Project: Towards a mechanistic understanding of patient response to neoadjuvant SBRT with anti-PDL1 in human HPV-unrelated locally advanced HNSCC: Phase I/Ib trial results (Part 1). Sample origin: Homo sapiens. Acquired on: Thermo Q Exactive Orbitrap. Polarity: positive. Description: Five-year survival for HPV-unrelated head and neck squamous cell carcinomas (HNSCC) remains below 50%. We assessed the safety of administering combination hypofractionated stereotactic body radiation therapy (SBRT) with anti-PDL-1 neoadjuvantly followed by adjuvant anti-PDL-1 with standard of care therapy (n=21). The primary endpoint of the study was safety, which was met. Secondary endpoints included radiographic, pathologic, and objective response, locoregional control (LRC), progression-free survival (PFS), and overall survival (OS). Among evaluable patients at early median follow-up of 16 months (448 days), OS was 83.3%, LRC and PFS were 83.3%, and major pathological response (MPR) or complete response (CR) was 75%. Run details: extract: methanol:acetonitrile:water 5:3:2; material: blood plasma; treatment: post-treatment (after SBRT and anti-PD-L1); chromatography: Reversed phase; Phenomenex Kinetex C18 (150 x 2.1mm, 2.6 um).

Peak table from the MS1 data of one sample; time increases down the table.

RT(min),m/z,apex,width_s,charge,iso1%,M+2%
0.60,406.952,3.3e5,3,-,-,-
0.60,759.851,2.9e5,1,-,-,-
0.60,971.802,2.5e5,1,-,-,-
0.60,768.343,2.4e5,1,-,-,-
0.60,597.873,2.4e5,1,-,-,-
0.60,884.829,2.0e5,2,-,-,-
0.60,412.093,2.0e5,3,-,-,-
0.60,814.875,2.0e5,2,-,-,-
0.60,746.888,1.9e5,2,-,-,-
0.60,836.330,1.9e5,1,-,-,-
0.60,725.858,1.8e5,1,-,-,-
0.60,793.845,1.7e5,1,-,-,-
0.60,802.336,1.7e5,1,2,69,-
0.60,427.067,1.7e5,3,-,-,-
0.60,741.833,1.6e5,2,-,-,-
0.60,508.857,1.6e5,2,-,-,-
0.60,861.833,1.4e5,1,-,-,-
0.60,666.362,1.4e5,2,-,-,-
0.60,691.864,1.4e5,1,-,-,-
0.60,576.105,1.4e5,2,-,-,-
0.60,372.882,1.4e5,2,-,-,-
0.60,712.819,1.1e5,2,-,-,-
0.60,644.831,1.1e5,1,-,-,-
0.60,929.820,1.1e5,1,-,-,-
0.60,576.844,1.1e5,2,-,-,-
0.60,413.091,1.0e5,3,-,-,-
0.61,301.141,3.0e5,4,-,-,-
0.61,673.847,2.2e5,1,-,-,-
0.61,707.841,2.0e5,2,-,-,-
0.61,775.827,2.0e5,1,-,-,-
0.61,195.099,1.6e5,4,-,-,-
0.61,463.026,1.6e5,2,-,-,-
0.61,809.821,1.6e5,2,-,-,-
0.61,877.808,1.2e5,1,-,-,-
0.61,599.000,1.2e5,1,-,-,-
0.61,894.843,1.2e5,1,-,-,-
0.61,130.492,1.1e5,2,-,-,-
0.61,161.128,2.6e5,3,-,-,-
0.61,610.914,2.2e5,3,-,-,-
0.61,259.064,1.9e5,3,-,-,-
0.61,381.023,9.0e4,1,-,-,-
0.62,941.320,3.2e5,1,-,-,-
0.62,82.027,3.1e5,4,-,-,-
0.62,542.927,3.1e5,3,-,-,-
0.62,258.899,3.0e5,2,-,-,-
0.62,309.130,2.8e5,4,-,-,-
0.62,813.332,2.8e5,1,-,-,-
0.62,263.056,2.8e5,3,-,-,-
0.62,268.962,2.7e5,3,-,-,-
0.62,711.351,2.6e5,1,2,85,-
0.62,575.105,2.5e5,3,-,-,-
0.62,448.885,2.3e5,1,-,-,-
0.62,601.382,2.2e5,1,-,-,-
0.62,745.345,2.2e5,1,2,72,-
0.62,678.901,2.2e5,3,-,-,-
0.62,501.086,2.1e5,3,-,-,-
0.62,677.358,2.1e5,1,-,-,-
0.62,201.073,1.9e5,4,-,-,-
0.62,531.013,1.8e5,2,-,-,-
0.62,306.976,1.8e5,3,-,-,-
0.62,192.074,1.8e5,2,-,-,-
0.62,188.176,1.7e5,2,-,-,-
0.62,338.965,1.7e5,3,-,-,-
0.62,255.120,1.7e5,2,-,-,-
0.62,181.083,1.6e5,3,-,-,-
0.62,516.997,1.6e5,2,-,-,-
0.62,881.319,1.6e5,1,2,77,-
0.62,189.134,1.5e5,2,-,-,-
0.62,214.056,1.5e5,1,-,-,-
0.62,245.048,1.4e5,3,-,-,-
0.62,336.015,1.4e5,2,-,-,-
0.62,666.987,1.3e5,2,-,-,-
0.62,652.972,1.2e5,1,-,-,-
0.62,286.951,1.2e5,2,-,-,-
0.62,449.010,1.2e5,1,-,-,-
0.62,108.949,1.2e5,1,-,-,-
0.62,187.013,1.1e5,2,-,-,-
0.62,101.004,1.1e5,3,-,-,-
0.62,444.929,1.0e5,2,-,-,-
0.62,516.874,9.9e4,1,-,-,-
0.62,707.168,9.2e4,2,-,-,-
0.62,584.863,9.2e4,2,-,-,-
0.62,209.115,8.4e4,2,-,-,-
0.62,697.848,3.5e5,1,-,-,-
0.62,901.811,2.7e5,2,-,-,-
0.62,459.940,2.4e5,2,-,-,-
0.62,634.150,1.9e5,3,-,-,-
0.62,649.123,1.8e5,3,-,-,-
0.62,677.918,1.7e5,1,-,-,-
0.62,527.928,1.7e5,1,-,-,-
0.62,391.952,1.6e5,2,-,-,-
0.62,122.925,1.3e5,1,-,-,-
0.62,187.049,1.3e5,2,-,-,-
0.62,663.901,1.1e5,1,-,-,-
0.62,167.068,9.8e4,3,-,-,-
0.62,193.084,9.0e4,2,-,-,-
0.62,651.121,8.4e4,2,-,-,-
0.63,473.956,3.3e5,1,-,-,-
0.63,694.831,3.3e5,1,-,-,-
0.63,598.964,3.0e5,1,-,-,-
